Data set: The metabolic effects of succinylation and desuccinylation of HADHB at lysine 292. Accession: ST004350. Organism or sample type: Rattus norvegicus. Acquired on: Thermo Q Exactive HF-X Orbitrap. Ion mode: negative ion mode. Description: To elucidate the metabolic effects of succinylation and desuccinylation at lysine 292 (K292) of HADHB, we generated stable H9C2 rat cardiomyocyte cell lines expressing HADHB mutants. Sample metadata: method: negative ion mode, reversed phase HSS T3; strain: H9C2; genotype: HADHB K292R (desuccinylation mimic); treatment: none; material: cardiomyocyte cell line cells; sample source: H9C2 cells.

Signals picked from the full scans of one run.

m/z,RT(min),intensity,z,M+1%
132.0113,1.75,3.4e5,-,-
361.4852,1.76,5.6e5,-,-
202.0442,1.76,4.7e5,-,-
266.0887,1.76,4.0e5,-,-
97.2193,1.76,3.7e5,-,-
96.7187,1.76,3.5e5,-,-
96.9533,1.77,4.7e5,-,-
656.8737,1.77,3.7e5,-,-
279.2323,1.78,5.6e5,-,-
173.0449,1.80,5.1e5,-,-
277.0596,1.80,4.7e5,-,-
196.0605,1.80,4.3e5,-,-
548.9574,1.80,3.6e5,-,-
154.0501,1.81,4.8e5,-,-
153.0548,1.81,4.0e5,-,-
103.0025,1.81,3.8e5,-,-
253.0033,1.81,3.4e5,-,-
241.0824,1.82,6.7e5,-,-
91.0027,1.82,4.6e5,-,-
199.8044,1.82,4.5e5,-,-
109.0285,1.82,4.0e5,-,-
83.0241,1.83,5.2e6,-,-
157.0129,1.83,6.1e5,-,-
163.0754,1.83,4.4e5,-,-
147.0111,1.83,4.1e5,-,-
627.9199,1.83,3.5e5,-,-
240.9827,1.85,6.2e5,-,-
282.9562,1.85,5.5e5,-,-
316.4206,1.86,5.6e5,-,-
146.9651,1.86,3.8e5,-,-
323.0282,1.86,3.5e5,-,-
142.0193,1.87,1.7e6,-,-
297.9446,1.87,5.5e5,-,-
283.4540,1.88,2.2e6,-,-
199.0589,1.88,5.0e5,-,-
529.9485,1.88,4.6e5,-,-
595.8897,1.88,4.0e5,-,-
115.0582,1.88,3.7e5,-,-
265.0935,1.90,2.4e6,-,-
253.0919,1.90,3.6e5,-,-
